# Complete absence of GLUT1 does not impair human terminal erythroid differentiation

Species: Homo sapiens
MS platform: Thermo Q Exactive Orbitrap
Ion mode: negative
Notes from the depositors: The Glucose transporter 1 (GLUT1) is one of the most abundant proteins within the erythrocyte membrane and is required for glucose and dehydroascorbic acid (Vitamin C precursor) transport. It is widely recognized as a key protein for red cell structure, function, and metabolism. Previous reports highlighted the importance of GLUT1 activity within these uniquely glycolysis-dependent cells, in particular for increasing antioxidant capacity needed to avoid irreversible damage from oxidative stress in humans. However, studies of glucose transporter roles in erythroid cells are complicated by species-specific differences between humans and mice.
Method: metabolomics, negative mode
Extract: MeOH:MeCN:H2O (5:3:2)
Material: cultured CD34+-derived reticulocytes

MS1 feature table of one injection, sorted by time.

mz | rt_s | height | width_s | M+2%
345.1680 | 127 | 5.8e4 | 3 | -
591.2665 | 127 | 5.6e4 | 1 | -
190.0990 | 127 | 4.0e4 | 2 | -
359.1839 | 127 | 3.2e4 | 3 | -
362.1585 | 127 | 1.8e4 | 2 | -
241.0626 | 127 | 1.2e4 | 3 | -
861.5477 | 127 | 1.1e4 | 3 | -
166.0392 | 127 | 5.2e4 | 1 | -
451.2702 | 127 | 4.3e4 | 1 | -
301.0405 | 127 | 4.0e4 | 1 | -
379.2159 | 127 | 3.8e4 | 2 | -
75.9887 | 127 | 3.7e4 | 1 | -
259.1340 | 127 | 3.7e4 | 1 | -
181.1588 | 127 | 3.4e4 | 2 | -
220.1462 | 127 | 3.3e4 | 2 | -
389.2745 | 127 | 3.3e4 | 2 | -
73.5775 | 127 | 3.0e4 | 1 | -
166.0429 | 127 | 2.8e4 | 2 | -
335.1394 | 127 | 2.1e4 | 3 | -
357.2464 | 127 | 2.1e4 | 15 | -
236.1048 | 127 | 1.9e4 | 6 | -
403.3065 | 127 | 1.8e4 | 1 | -
537.3831 | 127 | 1.4e4 | 1 | -
833.5175 | 127 | 1.3e4 | 2 | -
487.4189 | 127 | 1.1e4 | 4 | -
257.1755 | 128 | 6.2e4 | 2 | -
413.2099 | 128 | 5.1e4 | 2 | -
373.0451 | 128 | 1.8e4 | 2 | -
279.1601 | 128 | 6.4e4 | 1 | -
219.1748 | 128 | 4.1e4 | 2 | -
195.1382 | 128 | 1.8e4 | 6 | -
745.5527 | 128 | 9.9e3 | 4 | -
253.1807 | 129 | 4.2e4 | 2 | -
267.1963 | 129 | 2.1e4 | 9 | -
225.0070 | 129 | 1.6e4 | 3 | -
579.4114 | 129 | 1.5e4 | 2 | -
765.5271 | 129 | 6.5e3 | 2 | -
477.3433 | 129 | 5.2e4 | 2 | -
239.1649 | 129 | 4.7e4 | 3 | -
167.0190 | 129 | 3.9e4 | 2 | -
224.0314 | 129 | 2.8e4 | 4 | -
445.0848 | 129 | 2.5e4 | 3 | -
499.0717 | 129 | 1.7e4 | 2 | -
199.1152 | 129 | 1.3e4 | 2 | -
253.1427 | 129 | 7.7e3 | 2 | -
90.0262 | 129 | 6.4e3 | 4 | -
183.1380 | 130 | 5.0e4 | 5 | -
144.1098 | 130 | 2.5e4 | 27 | -
73.0278 | 130 | 7.1e3 | 4 | -
339.2537 | 130 | 6.7e3 | 2 | -
340.2392 | 130 | 5.1e3 | 2 | -
857.5183 | 130 | 6.3e4 | 3 | -
883.5341 | 130 | 3.7e4 | 3 | -
539.3384 | 130 | 2.9e4 | 3 | -
337.2020 | 130 | 2.4e4 | 2 | -
243.1963 | 130 | 2.2e4 | 3 | -
564.3445 | 130 | 1.5e4 | 3 | -
213.1489 | 130 | 8.3e3 | 5 | -
75.0071 | 130 | 8.2e3 | 3 | -
219.0872 | 130 | 8.1e3 | 5 | -
327.2539 | 130 | 7.9e3 | 4 | -
199.1331 | 130 | 7.8e3 | 4 | -
249.1492 | 130 | 3.4e4 | 2 | -
141.0543 | 130 | 2.7e4 | 3 | -
319.2277 | 130 | 2.2e4 | 3 | -
145.0857 | 130 | 5.0e3 | 4 | -
251.1650 | 131 | 6.0e3 | 2 | -
221.1541 | 131 | 5.4e4 | 2 | -
366.1654 | 131 | 4.3e4 | 17 | -
500.2779 | 131 | 4.0e4 | 3 | -
393.2279 | 131 | 1.0e4 | 3 | -
198.0633 | 131 | 9.1e3 | 4 | -
155.0701 | 131 | 8.9e3 | 5 | -
832.6052 | 131 | 8.1e3 | 6 | -
187.1330 | 131 | 6.2e3 | 2 | -
201.0760 | 131 | 5.9e3 | 2 | -
333.1558 | 132 | 6.3e4 | 2 | -
437.1274 | 132 | 4.2e4 | 2 | -
343.1704 | 132 | 4.1e4 | 7 | -
412.1710 | 132 | 3.0e4 | 17 | -
377.1066 | 132 | 2.7e4 | 2 | -
209.1539 | 132 | 2.1e4 | 7 | -
373.0449 | 132 | 2.0e4 | 2 | -
367.1603 | 132 | 1.9e4 | 9 | -
354.2024 | 132 | 9.8e3 | 5 | -
507.1902 | 132 | 9.5e3 | 5 | -
355.2488 | 132 | 9.4e3 | 3 | -
441.2632 | 132 | 8.9e3 | 4 | -
88.0388 | 132 | 7.5e3 | 3 | -
173.1172 | 132 | 7.4e3 | 3 | -
653.3586 | 132 | 7.1e3 | 3 | -
635.3355 | 132 | 5.1e4 | 2 | -
662.3545 | 132 | 4.0e4 | 2 | -
150.8882 | 132 | 1.6e4 | 2 | -
261.1492 | 132 | 1.6e4 | 6 | -
359.2625 | 132 | 8.3e3 | 5 | -
515.4497 | 133 | 4.8e4 | 1 | -
333.2434 | 133 | 4.8e4 | 2 | -
339.2359 | 133 | 3.7e4 | 10 | -
469.2903 | 133 | 1.7e4 | 4 | -
417.2678 | 133 | 1.7e4 | 10 | -
285.2433 | 133 | 1.5e4 | 5 | -
452.2936 | 133 | 1.2e4 | 22 | -
122.9742 | 133 | 8.3e3 | 3 | -
833.5185 | 134 | 5.2e4 | 3 | -
169.0336 | 134 | 4.4e4 | 2 | -
859.5337 | 134 | 4.3e4 | 3 | -
840.5754 | 134 | 3.4e4 | 3 | -
826.5601 | 134 | 3.2e4 | 3 | -
749.5319 | 134 | 3.2e4 | 6 | -
379.2159 | 134 | 2.1e4 | 4 | -
744.1394 | 134 | 1.9e4 | 3 | -
816.5348 | 134 | 1.6e4 | 3 | -
147.0290 | 134 | 1.6e4 | 1 | -
677.4486 | 134 | 1.6e4 | 4 | -
714.5083 | 134 | 1.5e4 | 3 | -
775.5471 | 134 | 1.5e4 | 4 | -
764.5557 | 134 | 1.4e4 | 6 | -
309.1377 | 134 | 1.4e4 | 2 | -
467.2318 | 134 | 4.9e4 | 19 | -
211.0455 | 134 | 4.3e4 | 2 | -
118.9610 | 134 | 3.9e4 | 2 | -
73.0099 | 134 | 3.7e4 | 2 | -
281.2121 | 134 | 3.3e4 | 3 | -
465.3213 | 134 | 2.4e4 | 2 | -
133.9846 | 134 | 2.2e4 | 1 | -
345.2830 | 134 | 2.0e4 | 15 | -
285.2069 | 134 | 1.8e4 | 3 | -
427.0678 | 134 | 1.6e4 | 1 | -
744.5519 | 134 | 1.5e4 | 3 | -
150.9877 | 134 | 1.5e4 | 2 | -
179.0550 | 134 | 1.3e4 | 10 | -
134.9925 | 134 | 1.3e4 | 1 | -
193.0861 | 134 | 1.2e4 | 15 | -
765.5588 | 134 | 1.1e4 | 4 | -
597.3679 | 134 | 1.1e4 | 31 | -
855.5941 | 134 | 1.1e4 | 11 | -
804.6114 | 134 | 1.0e4 | 3 | -
341.2516 | 134 | 9.7e3 | 8 | -
772.5284 | 134 | 9.0e3 | 5 | -
313.2383 | 134 | 4.7e4 | 3 | -
283.2277 | 135 | 4.4e4 | 3 | -
620.3441 | 135 | 4.2e4 | 1 | -
557.3480 | 135 | 3.2e4 | 2 | -
392.3195 | 135 | 2.3e4 | 22 | -
409.2615 | 135 | 2.0e4 | 22 | -
669.4008 | 135 | 1.9e4 | 1 | -
325.2566 | 135 | 1.4e4 | 10 | -
585.3426 | 135 | 3.3e4 | 2 | -
469.2834 | 135 | 2.6e4 | 23 | -
404.2915 | 135 | 2.0e4 | 11 | -
327.2723 | 135 | 1.1e4 | 13 | -
217.0864 | 136 | 1.9e4 | 2 | -
526.2936 | 136 | 1.2e4 | 4 | -
155.0006 | 136 | 7.3e3 | 4 | -
100.9660 | 136 | 7.0e3 | 3 | -
381.1558 | 136 | 3.3e4 | 2 | -
395.1717 | 136 | 1.4e4 | 2 | -
426.1869 | 136 | 4.0e4 | 17 | -
459.2058 | 136 | 3.8e4 | 2 | -
505.2115 | 136 | 3.0e4 | 2 | -
671.4167 | 136 | 2.5e4 | 2 | -
241.0386 | 136 | 2.3e4 | 2 | -
455.2475 | 136 | 1.8e4 | 2 | -
311.2591 | 136 | 1.7e4 | 4 | -
687.4115 | 136 | 1.7e4 | 2 | -
611.3289 | 136 | 1.4e4 | 25 | -
573.0904 | 136 | 1.3e4 | 3 | -
353.2083 | 136 | 1.3e4 | 14 | -
611.4025 | 136 | 1.1e4 | 4 | -
157.0493 | 136 | 1.0e4 | 5 | -
173.1172 | 136 | 9.8e3 | 8 | -
172.1413 | 136 | 9.7e3 | 8 | -
843.5497 | 136 | 9.7e3 | 2 | -
806.5826 | 136 | 8.3e3 | 3 | -
197.0136 | 136 | 7.0e3 | 4 | -
219.1020 | 136 | 6.3e3 | 4 | -
353.1987 | 137 | 4.7e4 | 16 | -
471.2626 | 137 | 3.5e4 | 27 | -
405.3039 | 137 | 2.9e4 | 17 | -
161.0992 | 137 | 1.6e4 | 15 | -
528.2729 | 137 | 1.4e4 | 2 | -
227.0559 | 137 | 1.3e4 | 2 | -
600.1096 | 137 | 1.2e4 | 2 | -
413.1665 | 137 | 1.1e4 | 15 | -
768.5522 | 137 | 1.1e4 | 4 | -
287.9941 | 137 | 1.0e4 | 8 | -
307.2019 | 137 | 3.3e4 | 17 | -
381.1955 | 137 | 2.1e4 | 13 | -
476.3853 | 137 | 8.6e3 | 7 | -
113.0229 | 137 | 7.9e3 | 3 | -
299.2226 | 138 | 3.6e4 | 2 | -
315.2539 | 138 | 9.9e3 | 4 | -
129.0179 | 138 | 9.3e3 | 8 | -
393.3126 | 138 | 6.7e3 | 3 | -
707.3931 | 138 | 1.9e4 | 3 | -
734.4120 | 138 | 1.9e4 | 2 | -
602.3335 | 138 | 6.1e4 | 2 | -
575.3142 | 138 | 5.0e4 | 2 | -
237.1492 | 139 | 8.2e3 | 9 | -
505.3750 | 139 | 4.6e4 | 2 | -
607.4433 | 139 | 2.2e4 | 2 | -
264.1604 | 139 | 1.8e4 | 4 | -
427.1820 | 139 | 1.5e4 | 12 | -
409.2719 | 139 | 9.4e3 | 5 | -
135.0492 | 139 | 7.9e3 | 4 | -
403.1796 | 140 | 5.4e4 | 2 | -
301.1659 | 140 | 3.6e4 | 2 | -
446.2412 | 140 | 3.5e4 | 23 | -
308.1975 | 140 | 2.5e4 | 12 | -
145.0494 | 140 | 2.3e4 | 4 | -
423.2699 | 140 | 1.7e4 | 21 | -
568.3617 | 140 | 1.7e4 | 6 | -
447.0639 | 140 | 1.6e4 | 2 | -
137.9853 | 140 | 1.4e4 | 5 | -
220.1464 | 140 | 1.3e4 | 2 | -
431.2193 | 140 | 1.2e4 | 7 | -
762.5080 | 140 | 1.0e4 | 4 | -
653.4586 | 140 | 9.6e3 | 4 | -
168.0291 | 140 | 8.4e3 | 4 | -
381.2599 | 140 | 7.5e3 | 6 | -
84.0268 | 140 | 7.3e3 | 4 | -
159.0287 | 140 | 7.2e3 | 3 | -
279.2328 | 140 | 6.9e3 | 2 | -
403.3245 | 140 | 4.2e4 | 47 | -
347.2591 | 140 | 4.0e4 | 2 | -
239.0769 | 140 | 4.0e4 | 12 | -
343.2671 | 140 | 3.1e4 | 20 | -
475.3821 | 140 | 2.9e4 | 10 | -
71.0122 | 140 | 2.7e4 | 16 | -
405.2859 | 140 | 2.0e4 | 16 | -
144.0442 | 140 | 1.6e4 | 26 | -
165.0182 | 140 | 1.4e4 | 5 | -
101.0592 | 140 | 1.1e4 | 18 | -
669.4015 | 140 | 1.1e4 | 2 | -
237.1855 | 140 | 1.1e4 | 5 | -
127.0386 | 140 | 1.1e4 | 5 | -
487.4188 | 140 | 1.0e4 | 4 | -
97.0643 | 140 | 9.9e3 | 10 | -
223.1334 | 140 | 9.8e3 | 13 | -
133.9903 | 140 | 9.6e3 | 3 | -
321.2432 | 140 | 9.3e3 | 4 | -
289.0869 | 140 | 9.2e3 | 5 | -
99.0436 | 140 | 9.2e3 | 8 | -
155.1065 | 140 | 9.1e3 | 6 | -
117.0179 | 140 | 8.3e3 | 2 | -
125.8986 | 140 | 8.0e3 | 4 | -
152.0341 | 140 | 7.3e3 | 3 | -
229.1078 | 140 | 6.6e3 | 3 | -
141.0907 | 140 | 5.9e3 | 3 | -
333.2435 | 140 | 2.3e4 | 3 | -
265.1807 | 140 | 2.1e4 | 3 | -
100.9660 | 141 | 1.0e4 | 4 | -
635.4791 | 141 | 5.6e4 | 2 | -
698.4706 | 141 | 3.7e4 | 7 | -
395.2081 | 141 | 3.0e4 | 2 | -
235.1699 | 141 | 3.0e4 | 2 | -
223.7977 | 141 | 1.4e4 | 3 | -
227.1648 | 141 | 8.1e3 | 8 | -
156.0654 | 141 | 7.9e3 | 3 | -
515.1529 | 142 | 3.2e4 | 2 | -
305.0670 | 142 | 6.0e3 | 5 | -
561.1586 | 142 | 6.1e4 | 2 | -
191.1069 | 142 | 1.8e4 | 2 | -
237.1127 | 142 | 1.5e4 | 4 | -
773.6333 | 142 | 8.0e3 | 3 | -
271.2279 | 143 | 4.9e4 | 2 | -
136.8974 | 143 | 1.5e4 | 10 | -
397.3320 | 143 | 1.1e4 | 4 | -
476.2779 | 143 | 1.0e4 | 3 | -
742.5393 | 143 | 4.5e4 | 14 | -
225.0615 | 143 | 2.9e4 | 2 | -
501.0872 | 143 | 2.7e4 | 1 | -
580.3593 | 143 | 2.6e4 | 41 | -
475.3906 | 143 | 2.2e4 | 10 | -
216.8531 | 143 | 2.1e4 | 12 | -
723.9811 | 143 | 1.8e4 | 4 | -
688.4930 | 143 | 1.6e4 | 3 | -
131.9888 | 143 | 1.4e4 | 4 | -
595.3722 | 143 | 1.4e4 | 14 | -
373.2775 | 143 | 1.3e4 | 20 | -
601.4486 | 143 | 1.2e4 | 12 | -
745.5538 | 143 | 1.2e4 | 5 | -
790.5967 | 143 | 1.0e4 | 6 | -
169.0335 | 143 | 1.0e4 | 1 | -
431.3188 | 143 | 9.4e3 | 7 | -
243.0529 | 144 | 6.0e4 | 2 | -
761.5821 | 144 | 5.4e4 | 32 | -
227.0216 | 144 | 4.9e4 | 2 | -
835.5332 | 144 | 4.4e4 | 5 | -
817.5792 | 144 | 4.3e4 | 30 | -
747.5666 | 144 | 4.1e4 | 32 | -
803.5638 | 144 | 3.9e4 | 31 | -
808.5135 | 144 | 3.5e4 | 16 | -
710.4716 | 144 | 3.4e4 | 2 | -
774.5443 | 144 | 2.9e4 | 5 | -
377.2733 | 144 | 2.6e4 | 29 | -
685.4624 | 144 | 2.5e4 | 5 | -
705.5710 | 144 | 2.5e4 | 5 | -
868.6060 | 144 | 2.3e4 | 3 | -
743.1395 | 144 | 2.3e4 | 3 | -
285.0649 | 144 | 2.1e4 | 2 | -
527.2531 | 144 | 2.1e4 | 21 | -
92.0201 | 144 | 1.9e4 | 4 | -
473.2198 | 144 | 1.7e4 | 6 | -
832.6059 | 144 | 1.7e4 | 3 | -
582.3775 | 144 | 1.7e4 | 13 | -
301.2170 | 144 | 1.6e4 | 3 | -
481.3022 | 144 | 1.6e4 | 15 | -
806.5832 | 144 | 1.5e4 | 6 | -
686.9721 | 144 | 1.4e4 | 7 | -
842.5896 | 144 | 1.4e4 | 20 | -
199.0967 | 144 | 1.1e4 | 15 | -
795.5480 | 144 | 1.0e4 | 5 | -
257.1392 | 144 | 9.0e3 | 11 | -
780.5897 | 144 | 8.8e3 | 7 | -
187.1331 | 144 | 8.1e3 | 3 | -
813.5461 | 144 | 3.8e4 | 20 | -
785.6697 | 144 | 3.2e4 | 21 | -
465.3068 | 144 | 2.5e4 | 23 | -
830.5921 | 144 | 2.1e4 | 31 | -
547.4215 | 144 | 2.0e4 | 12 | -
700.5288 | 144 | 1.9e4 | 7 | -
615.3598 | 144 | 1.9e4 | 5 | -
404.3280 | 144 | 1.5e4 | 13 | -
820.5986 | 144 | 1.5e4 | 5 | -
713.4910 | 144 | 1.5e4 | 6 | -
427.2188 | 144 | 1.4e4 | 4 | -
441.2630 | 144 | 1.1e4 | 10 | -
221.0813 | 144 | 1.1e4 | 9 | -
215.1281 | 144 | 1.1e4 | 3 | -
183.1017 | 144 | 8.6e3 | 7 | -
699.4778 | 144 | 5.0e4 | 5 | -
509.2606 | 144 | 1.9e4 | 5 | -
251.2013 | 144 | 1.8e4 | 3 | -
309.2435 | 144 | 1.6e4 | 3 | -
716.5235 | 145 | 6.5e4 | 12 | -
579.3572 | 145 | 6.1e4 | 20 | -
378.2926 | 145 | 3.2e4 | 29 | -
854.5912 | 145 | 2.2e4 | 17 | -
846.6215 | 145 | 2.0e4 | 16 | -
697.4624 | 145 | 1.8e4 | 10 | -
788.5454 | 145 | 1.5e4 | 6 | -
744.1405 | 145 | 1.4e4 | 11 | -
342.1764 | 145 | 1.3e4 | 2 | -
485.2711 | 145 | 1.2e4 | 3 | -
726.5440 | 145 | 1.2e4 | 5 | -
237.0980 | 145 | 1.1e4 | 3 | -
110.9742 | 145 | 1.0e4 | 2 | -
179.0551 | 145 | 1.0e4 | 27 | -
746.5118 | 145 | 9.7e3 | 4 | -
409.2718 | 145 | 9.2e3 | 5 | -
787.5324 | 145 | 9.2e3 | 8 | -
279.2328 | 145 | 8.6e3 | 6 | -
339.2903 | 145 | 4.3e4 | 2 | -
379.2139 | 145 | 2.0e4 | 2 | -
199.1331 | 145 | 1.8e4 | 4 | -
427.1819 | 145 | 1.0e4 | 3 | -
833.6098 | 145 | 8.1e3 | 6 | -
137.9853 | 145 | 7.6e3 | 7 | -
247.1700 | 145 | 6.3e3 | 6 | -
602.3336 | 145 | 3.6e4 | 3 | -
575.3142 | 145 | 3.2e4 | 2 | -
543.4810 | 145 | 2.2e4 | 4 | -
249.1857 | 145 | 1.9e4 | 5 | -
99.0436 | 145 | 8.6e3 | 2 | -
72.9915 | 145 | 7.9e3 | 9 | -
145.0493 | 145 | 7.3e3 | 2 | -
136.0390 | 145 | 6.9e3 | 4 | -
187.0966 | 146 | 5.5e4 | 4 | -
539.3388 | 146 | 5.0e4 | 3 | -
509.3282 | 146 | 3.4e4 | 2 | -
786.6725 | 146 | 1.9e4 | 10 | -
476.3853 | 146 | 1.2e4 | 14 | -
723.4793 | 146 | 1.1e4 | 8 | -
593.3921 | 146 | 9.4e3 | 9 | -
327.2723 | 146 | 8.4e3 | 5 | -
548.4249 | 146 | 6.1e3 | 2 | -
594.1227 | 146 | 2.4e4 | 20 | -
861.5494 | 146 | 2.2e4 | 6 | -
361.2777 | 146 | 2.2e4 | 26 | -
537.3216 | 146 | 2.0e4 | 2 | -
371.0655 | 146 | 9.9e3 | 3 | -
125.0958 | 146 | 9.0e3 | 2 | -
306.1346 | 147 | 2.0e4 | 2 | -
431.3183 | 147 | 1.2e4 | 3 | -
173.0808 | 147 | 5.1e4 | 4 | -
158.0811 | 147 | 8.2e3 | 23 | -
131.0336 | 147 | 6.8e3 | 3 | -
421.2809 | 147 | 6.6e3 | 3 | -
327.2329 | 148 | 1.6e4 | 2 | -
791.5422 | 148 | 1.6e4 | 15 | -
487.4189 | 148 | 1.0e4 | 9 | -
581.3572 | 148 | 8.7e3 | 9 | -
677.4494 | 148 | 7.1e3 | 4 | -
239.2012 | 149 | 6.5e4 | 3 | -
327.1814 | 149 | 2.1e4 | 2 | -
127.0750 | 149 | 7.3e3 | 7 | -
315.1449 | 149 | 6.8e3 | 3 | -
613.3331 | 149 | 6.0e4 | 2 | 34
